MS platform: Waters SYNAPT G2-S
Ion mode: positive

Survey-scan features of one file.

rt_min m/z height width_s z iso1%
6.00 134.097 5.9e2 14 - -
6.00 167.082 4.9e2 4 - -
6.02 759.220 1.2e3 10 1 71
6.02 238.074 8.2e2 5 - -
6.02 833.240 7.7e2 28 1 79
6.02 209.128 7.4e2 32 - -
6.02 326.090 7.2e2 11 - -
6.02 735.101 6.9e2 4 - -
6.02 303.112 6.7e2 12 - -
6.02 413.998 6.7e2 5 - -
6.02 272.075 5.3e2 6 - -
6.02 120.011 5.2e2 4 - -
6.02 242.113 5.1e2 7 - -
6.03 200.011 1.8e3 7 - -
6.03 144.044 1.4e3 6 - -
6.03 758.220 1.3e3 22 - -
6.03 697.148 1.1e3 4 - -
6.03 832.240 8.9e2 10 - -
6.03 686.200 8.6e2 22 - -
6.03 116.049 6.9e2 5 - -
6.03 254.102 4.9e2 10 - -
6.05 684.202 1.7e3 44 - -
6.05 242.158 1.3e3 29 - -
6.05 159.029 1.3e3 7 - -
6.05 204.069 8.5e2 8 - -
6.05 269.125 7.6e2 5 - -
6.05 245.149 6.8e2 12 - -
6.05 199.107 6.8e2 9 - -
6.05 461.259 5.0e2 8 - -
6.05 159.077 4.9e2 8 - -
6.07 240.096 2.4e3 5 - -
6.07 325.089 1.9e3 10 - -
6.07 256.069 1.3e3 5 - -
6.07 263.138 5.2e2 4 - -
6.08 190.118 1.8e3 17 - -
6.08 155.082 1.4e3 17 - -
6.10 685.208 7.2e2 8 - -
6.12 104.042 9.4e2 21 - -
6.12 280.164 4.8e2 7 - -
6.12 155.045 4.8e2 16 - -
6.14 309.096 1.7e3 5 - -
6.14 166.098 1.1e3 6 - -
6.14 275.160 9.6e2 14 - -
6.14 327.011 8.7e2 4 - -
6.14 253.130 8.4e2 6 - -
6.14 348.992 5.6e2 7 - -
6.15 113.023 2.3e3 6 - -
6.15 311.037 1.2e3 7 - -
6.15 334.176 1.1e3 7 - -
6.19 261.123 2.0e3 7 1 28
6.22 335.095 5.8e2 15 - -
6.23 189.087 2.1e3 9 1 14
6.23 281.100 5.8e2 11 - -
6.25 224.092 7.5e2 5 - -
6.27 265.155 1.8e3 8 - -
6.27 343.064 1.1e3 5 - -
6.27 202.072 7.7e2 6 - -
6.27 156.066 6.3e2 8 - -
6.27 381.020 5.5e2 6 - -
6.27 359.038 4.8e2 9 - -
6.28 239.139 1.1e3 8 - -
6.28 269.125 1.1e3 5 - -
6.28 251.139 9.3e2 12 - -
6.28 134.097 9.1e2 5 - -
6.28 241.129 8.9e2 7 - -
6.28 382.111 8.3e2 5 - -
6.28 145.049 8.2e2 6 - -
6.28 266.155 6.5e2 8 - -
6.28 197.128 5.7e2 4 - -
6.28 305.110 5.2e2 4 - -
6.30 204.069 8.5e2 7 - -
6.30 395.101 4.8e2 8 - -
6.32 143.034 1.1e3 28 - -
6.32 173.092 8.8e2 6 - -
6.32 154.134 7.8e2 15 - -
6.32 307.100 5.9e2 18 - -
6.32 323.220 4.8e2 3 - -
6.34 592.296 2.3e3 7 1 30
6.34 271.060 2.0e3 13 - -
6.34 461.261 5.7e2 6 - -
6.34 323.214 5.5e2 6 - -
6.35 154.059 6.4e2 15 - -
6.37 114.066 1.9e3 17 - -
6.37 136.048 1.2e3 18 - -
6.37 170.032 8.3e2 16 - -
6.37 217.155 7.8e2 21 - -
6.37 525.284 5.9e2 5 - -
6.37 115.050 5.7e2 9 - -
6.39 133.073 8.2e2 17 - -
6.39 394.214 5.6e2 5 - -
6.39 100.075 5.3e2 10 - -
6.39 152.071 5.0e2 13 - -
6.40 244.129 1.7e3 8 1 13
6.40 198.124 1.1e3 23 - -
6.40 264.159 1.0e3 6 - -
6.42 168.065 1.1e3 5 - -
6.42 310.176 9.3e2 11 - -
6.42 203.139 7.2e2 7 - -
6.44 238.145 7.4e2 9 - -
6.44 169.036 7.3e2 3 - -
6.44 243.148 5.9e2 4 - -
6.44 459.474 5.8e2 13 - -
6.46 266.150 1.1e3 7 - -
6.46 395.096 1.1e3 16 - -
6.46 281.099 1.1e3 5 - -
6.46 332.133 7.5e2 10 - -
6.46 268.300 6.6e2 16 - -
6.46 365.128 5.2e2 5 - -
6.46 192.123 5.0e2 11 - -
6.46 181.102 5.0e2 8 - -
6.48 346.222 6.3e2 9 - -
6.48 159.044 6.0e2 5 - -
6.48 308.158 5.0e2 7 - -
6.50 190.144 2.7e3 8 1 10
6.50 382.109 1.0e3 6 - -
6.50 298.092 9.9e2 8 - -
6.52 180.102 1.6e3 12 - -
6.52 354.081 5.2e2 7 - -
6.52 297.649 5.0e2 11 - -
6.52 137.059 4.9e2 10 - -
6.52 146.080 4.8e2 8 - -
6.54 335.100 1.5e3 22 - -
6.54 281.113 8.6e2 8 - -
6.54 156.066 6.6e2 12 - -
6.54 297.456 6.1e2 8 3 81
6.54 297.695 5.4e2 6 - -
6.55 319.127 1.8e3 13 1 23
6.55 211.144 1.7e3 7 1 17
6.55 283.140 1.0e3 5 - -
6.55 297.764 7.6e2 9 - -
6.55 138.055 7.3e2 36 - -
6.55 128.071 6.6e2 10 - -
6.55 297.726 5.6e2 11 - -
6.55 485.046 5.5e2 5 - -
6.55 159.113 5.4e2 11 - -
6.55 297.740 5.3e2 10 - -
6.57 190.118 2.2e3 12 1 16
6.57 144.113 6.5e2 5 - -
6.57 297.751 6.3e2 8 - -
6.57 297.770 5.5e2 10 - -
6.57 297.703 5.0e2 10 - -
6.59 159.076 6.7e2 9 - -
6.60 204.032 7.8e2 9 - -
6.60 167.070 7.6e2 8 - -
6.60 367.107 5.0e2 13 - -
6.62 175.108 8.8e2 13 - -
6.62 112.076 7.0e2 11 - -
6.62 246.079 5.8e2 9 - -
6.64 273.181 1.4e3 12 - -
6.64 111.055 1.1e3 6 - -
6.66 432.086 2.1e3 9 1 16
6.66 245.113 8.8e2 10 - -
6.66 257.081 7.9e2 6 - -
6.66 238.144 7.6e2 7 - -
6.66 228.069 7.4e2 7 - -
6.66 191.048 6.2e2 9 - -
6.66 761.223 5.2e2 12 - -
6.67 335.073 2.4e3 7 1 15
6.67 410.105 1.7e3 7 1 19
6.67 310.176 9.7e2 9 - -
6.67 362.101 7.7e2 6 - -
6.67 515.537 6.9e2 38 - -
6.67 247.163 6.8e2 5 - -
6.67 343.161 5.7e2 15 - -
6.69 346.221 1.8e3 9 1 26
6.69 230.113 1.2e3 19 - -
6.69 307.078 1.2e3 9 - -
6.69 332.134 9.6e2 7 - -
6.69 316.212 7.5e2 7 - -
6.71 367.149 2.1e3 14 1 18
6.71 273.108 1.6e3 6 - -
6.71 141.066 1.6e3 6 - -
6.71 735.928 1.6e3 6 2 102
6.71 315.166 8.4e2 6 - -
6.71 170.081 8.3e2 20 - -
6.71 180.087 7.6e2 8 - -
6.71 208.097 7.4e2 7 - -
6.71 138.091 5.8e2 6 - -
6.71 143.034 5.3e2 18 - -
6.72 295.165 2.5e3 13 1 18
6.72 286.176 2.0e3 6 - -
6.72 212.092 1.8e3 9 1 21
6.72 163.060 1.7e3 11 - -
6.72 130.097 1.6e3 7 - -
6.72 216.123 1.4e3 6 - -
6.72 142.086 1.2e3 14 - -
6.72 325.112 1.1e3 10 - -
6.72 260.124 8.9e2 8 - -
6.72 610.183 8.2e2 81 - -
6.72 289.091 7.8e2 17 - -
6.72 342.193 7.4e2 7 - -
6.72 340.188 7.1e2 8 - -
6.72 143.081 6.4e2 18 - -
6.72 237.123 5.9e2 14 - -
6.72 128.054 5.8e2 9 - -
6.75 252.053 2.0e3 9 - -
6.75 298.092 1.6e3 8 - -
6.75 281.113 1.5e3 10 - -
6.75 508.273 8.1e2 6 - -
6.75 444.171 8.0e2 9 - -
6.75 380.154 6.7e2 8 - -
6.75 126.022 4.7e2 13 - -
6.77 247.165 1.3e3 16 - -
6.77 113.071 6.8e2 16 - -
6.77 687.199 5.4e2 19 1 63
6.77 122.060 5.2e2 11 - -
6.79 289.175 2.1e3 8 1 19
6.79 323.160 1.1e3 7 - -
6.79 291.143 8.2e2 11 - -
6.79 302.087 8.1e2 7 - -
6.79 258.097 7.9e2 12 - -
6.79 285.176 7.0e2 11 - -
6.79 227.102 5.3e2 17 - -
6.79 358.197 4.7e2 5 - -
6.80 251.139 2.2e3 11 - -
6.80 244.129 2.0e3 6 - -
6.80 162.055 9.5e2 10 - -
6.80 531.128 8.6e2 4 - -
6.80 317.079 7.2e2 4 - -
6.80 235.108 6.8e2 10 - -
6.80 185.129 6.2e2 8 - -
6.80 257.160 5.8e2 17 - -
6.82 182.081 1.4e3 11 - -
6.82 834.237 1.1e3 35 - -
6.82 211.115 5.1e2 8 - -
6.82 120.081 4.9e2 28 - -
6.82 245.149 4.9e2 18 - -
6.84 176.092 9.4e2 4 - -
6.84 593.147 6.1e2 8 - -
6.84 611.182 5.5e2 26 - -
6.84 498.132 5.2e2 7 1 49
6.86 422.101 1.8e3 21 - -
6.86 305.160 1.0e3 16 - -
6.86 219.047 8.4e2 8 - -
6.86 338.171 6.7e2 10 - -
6.86 316.222 5.3e2 5 - -
6.86 178.950 5.1e2 6 - -
6.87 283.129 1.6e3 7 - -
6.87 191.048 1.3e3 4 - -
6.87 189.032 1.0e3 11 - -
6.87 254.102 8.9e2 16 - -
6.87 486.506 6.5e2 5 - -
6.87 610.175 5.7e2 11 - -
6.89 432.086 2.6e3 5 - -
6.89 453.142 1.9e3 21 1 20
6.89 307.078 1.4e3 6 - -
6.89 224.128 1.4e3 10 - -
6.89 475.124 1.3e3 16 - -
6.89 115.087 9.1e2 9 - -
6.89 213.123 8.8e2 18 - -
6.89 182.092 7.0e2 10 - -
6.89 172.061 6.7e2 6 - -
6.89 239.052 6.6e2 4 - -
6.89 362.100 6.4e2 6 - -
6.89 287.069 5.4e2 5 - -
6.89 378.109 5.1e2 19 - -
6.89 226.119 4.8e2 13 - -
6.91 535.087 1.9e3 16 - -
6.91 275.069 1.9e3 16 - -
6.91 491.098 1.9e3 17 1 19
6.91 341.171 1.5e3 6 - -
6.91 519.114 1.3e3 20 1 29
6.91 196.097 1.1e3 8 - -
6.91 342.190 1.0e3 5 - -
6.91 289.139 8.4e2 7 - -
6.91 185.126 5.8e2 8 - -
6.91 454.143 5.7e2 9 - -
6.91 311.123 5.3e2 5 - -
6.92 157.097 1.9e3 16 - -
6.92 166.086 1.6e3 17 - -
6.92 116.070 1.4e3 30 - -
6.92 175.119 1.3e3 8 - -
6.92 291.145 9.5e2 7 - -
6.92 158.092 9.1e2 16 - -
6.92 100.075 7.1e2 10 - -
6.92 112.087 6.8e2 6 - -
6.92 199.119 5.7e2 7 - -
6.94 279.090 5.0e2 12 - -
6.96 149.026 1.8e3 12 - -
6.96 166.053 1.3e3 9 - -
6.96 213.134 7.4e2 14 - -
6.98 345.092 2.5e3 6 1 13
6.98 152.034 2.1e3 6 - -
6.98 282.152 1.4e3 16 - -
6.98 319.095 4.9e2 5 - -
6.99 171.065 2.0e3 6 - -
6.99 547.103 1.6e3 7 - -
6.99 347.096 1.4e3 7 - -
6.99 531.130 9.1e2 5 - -
6.99 395.095 7.4e2 20 - -
6.99 367.073 7.2e2 9 - -
6.99 162.137 6.2e2 14 - -
6.99 383.051 5.6e2 14 - -
7.02 240.268 9.2e2 49 - -
7.02 132.011 8.8e2 8 - -
7.02 235.107 8.6e2 6 - -
7.02 192.032 6.5e2 7 - -
7.02 243.066 6.4e2 6 - -
7.02 383.048 5.9e2 15 - -
7.04 497.132 1.9e3 21 - -
7.04 173.092 1.2e3 39 - -
7.04 593.148 1.1e3 6 - -
7.04 210.076 9.4e2 9 - -
7.04 735.925 8.2e2 5 2 123
7.04 271.060 7.4e2 7 - -
7.04 174.076 6.3e2 7 - -
7.06 238.070 6.4e2 7 - -
7.06 393.099 6.3e2 7 - -
7.06 350.168 5.2e2 12 - -
7.07 140.107 7.3e2 8 - -
7.07 279.133 6.4e2 19 - -
7.07 211.107 6.2e2 9 - -
7.07 117.055 5.1e2 19 - -
7.09 147.077 8.2e2 21 - -
7.09 132.102 8.0e2 17 - -
7.11 289.139 9.7e2 5 - -
7.11 311.120 9.0e2 5 - -
7.12 187.108 1.9e3 7 1 15
7.12 610.317 1.1e3 12 1 20
7.12 141.102 6.4e2 9 - -
7.12 498.136 6.0e2 21 - -
7.12 515.531 5.3e2 5 - -
7.14 302.182 9.4e2 13 - -
7.14 379.120 9.4e2 17 - -
7.16 270.063 9.4e2 8 - -
7.16 362.217 9.0e2 7 - -
7.16 332.207 8.9e2 6 - -
7.16 156.077 6.7e2 19 - -
7.18 168.065 2.4e3 9 1 13
7.18 109.076 1.9e3 8 - -
7.18 126.102 1.7e3 10 - -
7.18 233.149 1.4e3 10 - -
7.18 128.070 1.0e3 20 - -
7.18 229.130 7.4e2 7 - -
7.18 348.068 7.2e2 19 - -
7.18 153.065 6.7e2 9 - -
7.18 133.061 5.2e2 10 - -
7.18 125.071 4.8e2 10 - -
7.19 326.170 2.4e3 7 - -
7.19 332.094 1.2e3 11 1 17
7.19 191.102 1.1e3 8 - -
7.19 253.153 1.0e3 7 - -
7.19 110.071 8.6e2 14 - -
7.19 330.190 7.0e2 15 - -
7.21 210.076 1.9e3 4 - -
7.21 393.168 9.3e2 6 - -
7.21 331.161 7.9e2 23 - -
7.21 342.141 7.7e2 8 - -
7.21 318.163 6.1e2 5 - -
7.21 147.044 5.3e2 11 - -
7.23 247.129 1.6e3 6 - -
7.23 201.123 1.4e3 7 - -
7.23 626.313 8.6e2 8 - -
7.23 175.082 8.4e2 7 - -
7.23 279.093 5.3e2 15 - -
7.26 175.144 7.2e2 17 - -
7.26 134.096 5.6e2 8 - -
7.26 221.127 5.2e2 13 - -
7.29 289.115 2.3e3 7 1 17
7.29 126.055 1.7e3 28 - -
7.29 227.091 1.5e3 6 - -
7.29 302.086 1.3e3 18 - -
7.29 167.070 8.4e2 9 - -
7.29 267.704 8.2e2 7 - -
7.29 267.433 6.7e2 6 - -
7.29 346.125 6.3e2 9 - -
7.29 177.054 5.9e2 8 - -
7.29 438.159 5.8e2 6 - -
7.29 267.611 5.7e2 19 - -
7.29 596.301 5.6e2 14 - -
7.29 172.072 4.8e2 12 - -
7.29 127.086 4.8e2 14 - -
7.31 305.089 2.1e3 7 - -
7.31 296.065 1.1e3 7 - -
7.31 280.091 1.1e3 7 - -
7.31 524.235 9.4e2 6 - -
7.31 184.073 8.8e2 8 - -
7.31 254.069 8.2e2 5 - -
7.31 324.104 6.9e2 9 - -
7.31 342.137 6.6e2 22 - -
7.31 138.022 6.0e2 7 - -
7.32 317.160 2.0e3 16 - -
7.32 360.149 1.0e3 18 - -
7.32 267.683 6.2e2 7 - -
7.32 267.660 5.9e2 9 - -
7.32 118.086 5.8e2 17 - -
7.32 738.374 5.4e2 7 - -
7.32 289.087 5.3e2 13 - -
7.32 267.262 5.2e2 3 - -
7.34 163.060 2.6e3 17 1 11
7.34 260.123 8.2e2 22 - -
7.34 256.082 6.6e2 28 - -
7.34 426.197 5.7e2 9 - -
7.34 267.693 5.2e2 12 - -
7.34 267.405 4.9e2 10 - -
7.36 324.128 5.1e2 17 - -
7.38 127.039 9.9e2 20 - -
7.38 330.190 9.5e2 5 - -
7.38 179.033 6.0e2 10 - -
7.38 265.086 4.9e2 20 - -
